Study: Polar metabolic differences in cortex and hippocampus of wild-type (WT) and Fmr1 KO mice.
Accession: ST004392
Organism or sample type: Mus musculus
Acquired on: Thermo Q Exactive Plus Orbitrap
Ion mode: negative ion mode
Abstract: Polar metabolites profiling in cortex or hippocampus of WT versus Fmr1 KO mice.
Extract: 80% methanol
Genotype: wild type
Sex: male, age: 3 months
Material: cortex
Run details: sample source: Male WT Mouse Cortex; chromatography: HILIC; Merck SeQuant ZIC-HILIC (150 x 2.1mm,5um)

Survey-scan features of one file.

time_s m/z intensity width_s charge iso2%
419 391.155 9.9e4 16 1 -
419 131.035 9.3e4 10 - -
419 218.022 7.4e4 17 - -
419 163.039 6.9e4 19 - -
419 78.966 5.4e4 110 - -
419 119.049 4.3e4 19 - -
419 233.924 3.0e4 20 - -
420 105.018 2.1e5 12 - -
420 149.044 1.4e5 19 - -
420 71.012 1.2e5 45 - -
420 198.954 7.5e4 124 - -
420 399.097 6.9e4 12 1 -
420 401.157 4.8e4 18 - -
420 216.099 4.1e4 23 - -
420 144.001 4.1e4 26 - -
420 272.089 3.1e4 32 - -
421 421.079 4.4e4 13 - -
422 147.029 2.6e5 7 - -
422 196.028 1.2e5 29 - -
422 179.055 1.0e5 23 - -
422 140.071 6.1e4 130 - -
422 138.022 5.7e4 13 - -
422 302.055 5.7e4 16 - -
422 808.120 4.7e4 38 - -
422 355.034 4.2e4 14 - -
423 88.039 2.1e5 9 - -
423 87.007 1.9e5 29 - -
423 121.040 1.7e5 22 - -
423 117.018 1.7e5 105 - -
423 403.556 8.5e4 24 2 -
423 354.083 7.3e4 16 1 -
423 333.013 6.1e4 13 - -
423 102.018 4.3e4 39 - -
423 124.006 3.7e4 39 - -
423 137.060 3.6e4 129 - -
425 348.087 1.8e5 23 1 -
425 159.077 1.4e5 13 - -
425 341.172 1.3e5 13 1 -
425 175.072 1.1e5 24 - -
425 166.017 6.0e4 35 - -
425 141.066 5.4e4 17 - -
425 304.080 5.1e4 14 - -
425 326.063 4.3e4 13 1 -
425 351.074 4.3e4 17 - -
425 144.066 3.8e4 13 - -
426 174.954 6.9e4 58 - -
426 283.068 5.8e4 16 1 -
426 363.154 4.1e4 15 - -
428 147.029 2.7e5 19 - -
428 182.996 1.9e5 36 - -
428 189.040 1.2e5 17 - -
430 222.098 2.1e5 17 - -
430 73.028 1.3e5 24 - -
430 378.105 7.2e4 20 1 -
430 146.081 6.0e4 23 - -
430 244.130 4.6e4 14 - -
430 114.018 3.3e4 29 - -
430 84.008 3.0e4 36 - -
432 88.039 2.5e5 23 - -
432 295.084 6.3e4 13 1 -
432 144.102 6.2e4 20 - -
432 225.038 6.2e4 11 - -
432 141.016 5.5e4 19 - -
432 160.097 4.6e4 20 - -
432 154.061 3.3e4 40 - -
432 130.050 3.2e4 42 - -
432 356.120 3.0e4 14 - -
433 205.082 6.4e4 26 - -
433 262.130 4.4e4 11 - -
433 162.957 4.3e4 40 - -
433 135.044 4.0e4 71 - -
433 132.066 3.3e4 24 - -
433 241.181 3.2e4 102 - -
433 195.074 3.1e4 14 - -
435 131.035 8.4e4 6 - -
435 132.029 6.2e4 16 - -
435 167.012 4.3e4 19 - -
435 241.094 3.8e4 21 - -
435 190.072 3.7e4 14 - -
435 202.072 3.4e4 10 - -
436 121.028 2.9e5 13 - -
436 121.040 2.1e5 9 - -
436 240.051 5.8e4 18 - -
436 171.077 3.4e4 17 - -
436 245.114 7.9e4 35 - -
438 78.958 1.6e5 7 - -
438 164.038 8.5e4 16 - -
438 135.024 6.9e4 9 - -
438 328.060 5.1e4 44 1 -
438 199.097 3.5e4 59 - -
438 131.070 3.1e4 17 - -
439 305.082 5.4e4 23 - -
440 75.007 2.2e5 22 - -
442 130.086 2.7e5 6 - -
442 239.003 2.5e5 19 - -
442 243.062 5.1e4 14 - -
442 140.965 3.0e4 9 - -
443 316.981 1.4e5 18 - -
443 334.992 8.8e4 16 - -
443 135.044 4.1e4 7 - -
443 315.985 3.5e4 19 - -
443 213.143 3.0e4 25 - -
444 238.007 7.5e4 16 - -
445 147.029 2.3e5 6 - -
445 90.970 1.0e5 114 - -
445 279.053 8.1e4 13 - -
445 437.026 7.0e4 23 - -
445 162.959 3.0e4 14 - -
446 121.040 2.2e5 6 - -
446 128.034 1.9e5 6 - -
446 594.063 1.4e5 17 1 -
446 323.079 1.1e5 14 1 -
446 616.045 3.9e4 16 1 -
446 94.029 3.5e4 45 - -
446 149.060 3.2e4 61 - -
446 289.007 3.1e4 13 - -
447 394.958 3.1e4 17 - -
448 109.040 2.8e5 16 - -
448 145.051 2.3e5 6 - -
448 131.035 1.9e5 6 - -
448 148.051 1.6e5 6 - -
448 121.051 1.6e5 6 - -
448 91.029 1.5e5 6 - -
448 130.040 1.5e5 6 - -
448 120.056 1.5e5 6 - -
448 122.034 1.3e5 6 - -
448 118.040 1.2e5 6 - -
448 134.035 1.2e5 6 - -
448 105.045 1.1e5 6 - -
448 136.051 1.0e5 6 - -
448 285.537 1.0e5 15 - -
448 163.061 1.0e5 7 - -
448 147.067 9.0e4 7 - -
448 175.062 8.1e4 6 - -
448 186.078 8.0e4 6 - -
448 92.024 7.8e4 13 - -
448 150.066 7.6e4 17 - -
448 144.056 6.5e4 6 - -
448 124.050 6.4e4 7 - -
448 82.040 5.6e4 9 - -
448 202.072 5.3e4 15 - -
448 113.023 4.9e4 20 - -
448 81.044 4.9e4 13 - -
448 110.035 4.8e4 9 - -
448 93.008 4.6e4 26 - -
448 145.086 3.9e4 159 - -
448 228.089 3.9e4 3 - -
448 125.035 3.8e4 17 - -
448 184.062 3.7e4 6 - -
448 194.905 3.6e4 19 - -
448 177.077 3.6e4 15 - -
448 96.008 3.4e4 9 - -
448 225.089 3.3e4 4 - -
448 204.913 3.0e4 26 - -
449 152.995 1.7e5 15 - -
449 267.025 9.8e4 12 1 -
449 437.071 5.0e4 7 - -
449 361.007 3.6e4 21 - -
449 212.004 3.2e4 13 - -
451 116.071 2.6e5 62 - -
451 88.039 2.2e5 6 - -
451 121.040 1.7e5 9 - -
451 89.020 4.4e4 10 - -
451 124.039 3.7e4 97 - -
451 496.986 3.7e4 13 - -
451 435.055 6.4e4 14 - -
452 305.045 1.1e5 25 - -
452 154.017 6.1e4 17 - -
452 200.004 4.9e4 15 - -
452 245.056 4.0e4 15 - -
452 413.072 3.8e4 9 - -
452 186.114 3.6e4 71 - -
452 445.052 3.1e4 12 - -
452 240.118 3.1e4 12 - -
452 136.963 3.0e4 16 - -
452 403.028 3.7e4 12 - -
454 142.998 3.1e5 16 - -
454 307.067 1.7e5 15 - -
454 149.045 7.1e4 13 - -
454 74.992 6.0e4 82 - -
454 188.956 5.2e4 16 - -
454 420.992 5.2e4 13 - -
454 467.034 3.4e4 13 1 -
454 432.933 3.2e4 16 - -
454 458.977 3.0e4 11 - -
454 239.115 2.5e5 16 - -
455 117.018 2.3e5 43 - -
455 128.034 1.9e5 26 - -
455 320.092 9.5e4 16 1 -
455 161.008 9.0e4 30 - -
455 389.013 8.6e4 13 - -
455 157.051 5.1e4 12 - -
455 156.935 3.0e4 13 - -
455 391.029 1.4e5 13 - -
455 373.018 1.1e5 13 - -
455 399.010 1.0e5 12 1 23
456 121.028 2.7e5 7 - -
456 123.044 2.2e5 242 - -
456 252.066 1.8e5 27 - -
456 354.956 1.4e5 12 1 8
456 253.093 1.3e5 17 - -
456 258.968 1.1e5 14 - -
456 122.035 7.1e4 10 - -
456 554.150 6.4e4 16 - -
456 133.051 5.7e4 9 - -
456 174.946 5.6e4 15 - -
456 133.013 5.5e4 22 - -
456 372.971 4.8e4 26 - -
456 82.040 4.7e4 12 - -
456 162.066 3.8e4 6 - -
457 376.136 1.2e5 16 1 -
458 87.007 2.6e5 10 - -
458 145.013 9.2e4 16 - -
458 299.038 1.1e5 17 - -
458 578.107 5.6e4 10 1 -
459 211.039 8.0e4 25 - -
459 110.975 7.7e4 22 - -
459 182.074 7.3e4 19 - -
459 327.087 5.6e4 14 - -
459 349.091 5.4e4 19 - -
459 203.053 4.7e4 10 - -
459 135.044 3.5e4 19 - -
460 325.095 8.6e4 12 1 -
461 363.023 6.7e4 13 - -
461 490.097 5.2e4 10 - -
462 179.055 3.0e5 20 - -
462 508.108 1.5e5 13 1 7
462 321.049 5.4e4 19 - -
462 217.083 4.2e4 23 - -
462 89.020 3.6e4 13 - -
463 686.100 2.2e5 16 - -
463 330.081 3.4e4 12 - -
464 788.091 3.5e4 19 - -
464 702.073 3.1e4 7 - -
464 400.080 8.4e4 16 - -
464 257.819 8.4e4 7 - -
464 371.137 6.7e4 16 - -
464 259.816 3.2e4 10 - -
465 143.107 2.5e5 29 - -
465 230.067 1.3e5 18 - -
465 208.934 1.2e5 14 - -
465 255.822 7.8e4 8 - -
465 687.104 6.0e4 15 1 -
465 210.931 4.3e4 13 - -
465 96.008 3.2e4 6 - -
465 215.032 3.0e4 10 - -
465 599.195 3.5e4 9 1 -
467 123.044 2.8e5 19 1 -
467 73.792 2.1e5 19 - -
467 332.057 1.4e5 19 2 -
467 132.867 1.3e5 30 - -
467 134.864 8.5e4 21 - -
467 366.057 7.2e4 9 - -
467 171.077 6.2e4 12 - -
467 490.050 5.6e4 13 - -
467 73.791 5.6e4 20 - -
467 73.904 4.1e4 20 - -
467 218.051 3.7e4 13 - -
467 264.055 3.2e4 16 - -
467 420.082 9.7e4 12 1 -
467 285.046 7.6e4 16 - -
467 497.168 6.8e4 12 - -
467 272.089 6.7e4 17 - -
467 687.204 3.2e4 13 - -
467 259.094 3.2e4 26 - -
468 121.028 3.0e5 29 - -
468 189.087 2.9e5 14 1 -
468 326.065 1.1e5 10 1 -
468 201.801 1.0e5 21 - -
468 209.030 6.2e4 36 - -
468 921.223 5.8e4 11 - -
468 355.105 5.4e4 13 1 -
468 152.534 3.6e4 16 - -
468 498.164 2.8e5 11 1 6
468 381.085 8.4e4 18 - -
468 566.205 3.1e4 14 - -
469 80.915 2.4e5 7 - -
469 219.045 1.8e5 16 - -
469 92.927 6.8e4 11 - -
469 166.043 5.4e4 19 - -
469 193.815 5.3e4 21 - -
469 370.014 3.5e4 11 - -
470 529.063 5.0e4 21 - -
470 664.060 4.2e4 17 - -
470 635.202 3.2e4 11 - -
470 624.195 3.1e4 11 - -
471 170.045 2.7e5 13 - -
471 71.012 2.3e5 17 - -
471 78.918 1.9e5 9 - -
471 119.034 1.1e5 19 - -
471 412.072 1.0e5 9 - -
471 429.141 8.0e4 13 - -
471 94.924 5.8e4 14 - -
471 344.076 4.6e4 8 - -
471 372.012 4.2e4 7 - -
471 100.039 3.3e4 16 - -
471 274.177 3.3e4 13 - -
471 234.696 3.0e4 4 - -
471 625.191 1.4e5 10 1 -
471 500.126 1.3e5 13 - -
471 498.111 1.1e5 16 - -
471 245.078 9.7e4 13 - -
471 294.993 5.3e4 36 - -
471 246.057 4.6e4 17 - -
471 555.173 3.9e4 13 - -
471 518.137 3.8e4 11 - -
472 174.012 1.4e5 54 1 -
472 767.112 1.3e5 30 - -
472 565.202 1.2e5 12 - -
472 98.060 7.3e4 14 - -
472 136.891 4.6e4 17 - -
472 126.055 3.1e4 38 - -
473 253.131 1.5e5 18 1 -
473 288.120 1.3e5 19 - -
473 261.055 5.3e4 11 - -
473 248.071 5.0e4 15 - -
473 557.173 3.7e4 10 - -
474 80.915 2.7e5 6 - -
474 310.103 2.1e5 14 1 -
474 390.023 1.7e5 10 - -
474 388.025 1.5e5 11 - -
474 321.002 1.1e5 11 - -
474 157.036 9.6e4 17 - -
474 220.082 5.8e4 16 - -
474 230.997 5.2e4 12 - -
474 136.862 4.4e4 19 - -
474 277.051 1.9e5 23 - -
475 134.046 3.0e5 14 - -
475 112.987 2.2e5 38 - -
475 556.169 1.5e5 11 - -
475 83.013 1.3e5 53 - -
475 725.163 6.5e4 11 - -
475 226.984 6.1e4 17 - -
475 72.797 3.2e4 7 - -
475 174.040 3.2e4 7 - -
475 345.987 4.8e4 4 - -
477 96.968 2.6e5 9 - -
477 404.015 1.7e5 14 - -
477 134.894 1.4e5 19 - -
477 319.004 9.7e4 13 - -
477 192.022 7.2e4 36 - -
477 439.090 5.6e4 13 - -
477 406.011 5.5e4 14 - -
477 77.014 5.4e4 11 - -
477 89.020 5.1e4 9 - -
477 161.045 4.7e4 11 - -
477 254.698 1.7e5 23 - -
477 383.052 1.5e5 29 2 -
477 538.084 1.3e5 13 1 -
477 502.011 5.5e4 24 - -
477 467.056 3.1e4 27 - -
478 74.023 1.7e5 20 - -
478 586.141 1.0e5 13 1 -
478 256.050 8.0e4 21 - -
478 487.148 7.7e4 12 1 -
478 119.053 5.5e4 10 - -
478 276.057 5.5e4 17 - -
478 254.933 4.1e4 5 - -
478 345.841 3.4e4 3 - -
478 258.100 3.2e4 16 - -
478 536.068 1.4e5 9 1 -
478 428.110 9.5e4 17 - -
478 450.030 5.3e4 13 - -
478 241.072 4.0e4 22 - -
479 109.040 2.6e5 6 - -
479 83.024 2.4e5 6 - -
479 132.056 2.3e5 6 - -
479 145.050 2.0e5 6 - -
479 148.051 1.6e5 4 - -
479 91.028 1.4e5 9 - -
479 163.061 1.4e5 6 - -
479 698.080 9.0e4 11 - -
479 98.966 8.5e4 20 - -
479 123.055 7.7e4 4 - -
479 137.035 5.1e4 9 - -
479 167.011 5.1e4 19 - -
479 170.997 4.6e4 7 - -
479 267.066 4.4e4 16 - -
479 753.086 4.3e4 9 - -
479 124.039 4.1e4 10 - -
479 768.111 4.0e4 27 - -
479 201.113 3.5e4 13 - -
479 93.045 3.2e4 16 - -
480 578.028 4.7e4 11 - -
480 653.140 3.5e4 14 - -
480 696.126 3.0e4 14 - -
481 368.037 1.6e5 17 1 -
481 164.835 1.6e5 20 - -
481 125.000 1.0e5 20 - -
481 950.223 6.4e4 13 - -
481 715.102 6.3e4 27 - -
481 232.082 5.2e4 26 - -
481 255.032 4.8e4 13 - -
481 88.012 4.6e4 7 - -
481 315.024 4.2e4 16 - -
481 73.568 3.9e4 10 - -
481 576.031 1.2e5 13 - -
482 145.060 2.5e5 6 - -
482 86.514 1.5e5 24 - -
482 239.077 1.4e5 20 - -
